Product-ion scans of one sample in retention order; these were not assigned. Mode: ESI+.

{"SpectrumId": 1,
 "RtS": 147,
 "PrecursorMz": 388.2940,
 "peak_mz": [110.069, 129.102, 133.086, 134.088, 141.100, 169.118, 175.097, 177.112, 178.114, 195.124, 221.138, 222.141, 227.049, 239.146, 265.167, 283.176, 284.179, 327.199, 353.218, 371.228, 372.231, 373.229],
 "intensity": [4.0, 9.0, 43.9, 2.6, 3.0, 2.6, 4.4, 26.6, 2.9, 2.8, 14.3, 4.2, 2.8, 5.7, 3.5, 10.7, 3.2, 6.3, 2.3, 100.0, 20.8, 3.2]}

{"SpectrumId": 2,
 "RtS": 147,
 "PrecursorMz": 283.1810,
 "peak_mz": [95.088, 103.077, 109.029, 110.068, 115.075, 125.092, 144.105, 167.110, 176.065, 191.110, 205.122, 223.055, 237.983, 243.094, 247.129, 247.238, 249.084, 263.988, 265.144, 265.191, 281.092, 281.135],
 "intensity": [27.4, 28.6, 26.2, 26.2, 29.8, 29.8, 28.6, 27.4, 35.7, 32.1, 53.6, 50.0, 27.4, 32.1, 27.4, 50.0, 29.8, 31.0, 84.5, 31.0, 51.2, 100.0]}

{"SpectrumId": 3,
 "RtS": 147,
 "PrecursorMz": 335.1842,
 "peak_mz": [106.039, 115.051, 120.080, 121.030, 121.063, 141.069, 144.122, 150.063, 151.039, 151.068, 171.111, 174.135, 203.145, 206.083, 207.103, 242.108, 245.149, 248.147, 287.179, 289.066, 291.125, 316.165],
 "intensity": [71.7, 58.7, 47.8, 47.8, 56.5, 60.9, 60.9, 76.1, 58.7, 54.3, 80.4, 56.5, 50.0, 50.0, 100.0, 52.2, 54.3, 52.2, 50.0, 54.3, 50.0, 76.1]}

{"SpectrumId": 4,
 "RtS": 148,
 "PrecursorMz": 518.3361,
 "peak_mz": [110.069, 129.101, 171.077, 181.047, 187.106, 253.096, 261.113, 265.148, 268.172, 282.154, 312.206, 337.101, 352.157, 420.136, 439.996, 474.580, 480.213, 480.249, 486.825, 512.620, 512.946, 516.287],
 "intensity": [44.8, 100.0, 59.7, 61.2, 79.1, 80.6, 46.2, 59.7, 43.3, 44.8, 58.2, 46.2, 70.1, 44.8, 46.2, 46.2, 50.7, 49.3, 47.8, 64.2, 73.1, 49.3]}

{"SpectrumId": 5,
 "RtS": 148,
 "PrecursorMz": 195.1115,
 "peak_mz": [93.057, 93.073, 95.049, 106.050, 107.086, 109.056, 118.053, 120.080, 129.041, 135.079, 137.060, 137.098, 148.080, 151.041, 151.117, 163.081, 168.082, 169.061, 169.123, 175.073, 178.062, 193.083],
 "intensity": [75.0, 56.3, 52.1, 54.2, 52.1, 47.9, 47.9, 60.4, 43.8, 47.9, 52.1, 41.7, 60.4, 54.2, 43.8, 54.2, 52.1, 41.7, 47.9, 98.0, 87.5, 100.0]}

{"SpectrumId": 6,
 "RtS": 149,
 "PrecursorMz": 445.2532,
 "peak_mz": [193.085, 217.122, 235.132, 247.133, 248.136, 265.144, 266.146],
 "intensity": [2.1, 2.5, 2.8, 15.1, 3.4, 100.0, 14.2]}

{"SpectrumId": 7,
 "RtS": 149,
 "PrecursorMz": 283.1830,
 "peak_mz": [111.045, 114.094, 121.067, 153.125, 167.105, 191.093, 191.148, 195.147, 203.063, 203.097, 210.087, 223.142, 246.106, 247.131, 251.084, 252.086, 252.124, 262.953, 265.143, 266.145, 268.070, 281.136],
 "intensity": [14.1, 19.2, 14.7, 14.7, 17.9, 14.7, 14.1, 16.0, 17.3, 15.4, 24.4, 16.7, 16.0, 14.7, 66.6, 16.7, 18.6, 16.0, 76.9, 29.5, 14.7, 100.0]}

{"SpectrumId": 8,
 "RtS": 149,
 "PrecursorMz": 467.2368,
 "peak_mz": [105.067, 115.041, 120.048, 136.089, 147.044, 151.146, 153.133, 174.137, 191.052, 201.133, 226.059, 230.106, 281.138, 283.150, 313.108, 334.160, 374.167, 402.198, 425.856, 426.071, 459.219, 461.702],
 "intensity": [27.2, 27.2, 28.4, 28.4, 27.2, 30.9, 27.2, 27.2, 39.5, 32.1, 30.9, 34.6, 28.4, 100.0, 29.6, 32.1, 30.9, 28.4, 34.6, 43.2, 29.6, 29.6]}

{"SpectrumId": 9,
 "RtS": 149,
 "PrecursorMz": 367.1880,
 "peak_mz": [93.046, 121.039, 139.049, 167.035, 171.104, 179.144, 191.069, 207.064, 211.143, 243.214, 269.104, 304.071, 305.151, 306.152, 321.140, 323.161, 347.172, 349.139, 350.140, 351.141, 357.242, 365.136],
 "intensity": [4.4, 11.4, 3.4, 4.5, 3.1, 3.2, 3.2, 4.2, 3.4, 3.2, 3.5, 3.4, 4.7, 3.9, 3.4, 3.7, 3.5, 52.1, 16.0, 3.6, 3.2, 100.0]}

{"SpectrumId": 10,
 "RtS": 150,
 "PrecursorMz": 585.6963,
 "peak_mz": [102.057, 106.049, 110.071, 129.103, 159.112, 200.068, 221.075, 226.118, 253.094, 255.104, 256.121, 283.152, 314.177, 337.201, 352.167, 414.268, 480.223, 493.287, 550.309, 557.292, 571.313, 579.285],
 "intensity": [19.9, 18.3, 38.6, 100.0, 17.1, 19.5, 18.3, 16.7, 19.1, 15.9, 16.7, 18.7, 16.7, 22.4, 30.5, 19.5, 28.1, 17.5, 22.0, 23.2, 17.1, 26.4]}

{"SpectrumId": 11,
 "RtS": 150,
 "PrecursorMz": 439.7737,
 "peak_mz": [106.050, 110.071, 129.103, 142.086, 159.111, 186.121, 189.090, 221.075, 222.077, 253.092, 358.669, 363.132, 419.225, 430.472, 430.721, 431.227, 434.973, 435.225, 435.480, 435.969, 437.180, 438.232],
 "intensity": [55.6, 42.4, 39.7, 25.8, 25.8, 48.3, 29.8, 24.5, 27.8, 61.6, 32.4, 24.5, 32.4, 49.7, 98.7, 29.2, 90.1, 98.7, 100.0, 28.5, 25.8, 33.8]}

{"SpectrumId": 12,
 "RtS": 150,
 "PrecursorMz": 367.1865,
 "peak_mz": [105.067, 120.082, 121.041, 129.070, 137.095, 139.050, 193.093, 202.092, 212.172, 241.073, 243.101, 249.128, 258.152, 279.177, 291.098, 305.134, 335.200, 336.165, 349.140, 350.137, 365.137, 365.263],
 "intensity": [3.5, 2.9, 6.4, 3.8, 2.7, 2.9, 5.0, 3.2, 3.1, 3.5, 3.2, 2.9, 3.0, 3.0, 3.1, 5.4, 3.3, 3.2, 16.2, 6.5, 100.0, 4.6]}

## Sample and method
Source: Homo sapiens
MS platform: maXis
This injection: material: skin swab
Title: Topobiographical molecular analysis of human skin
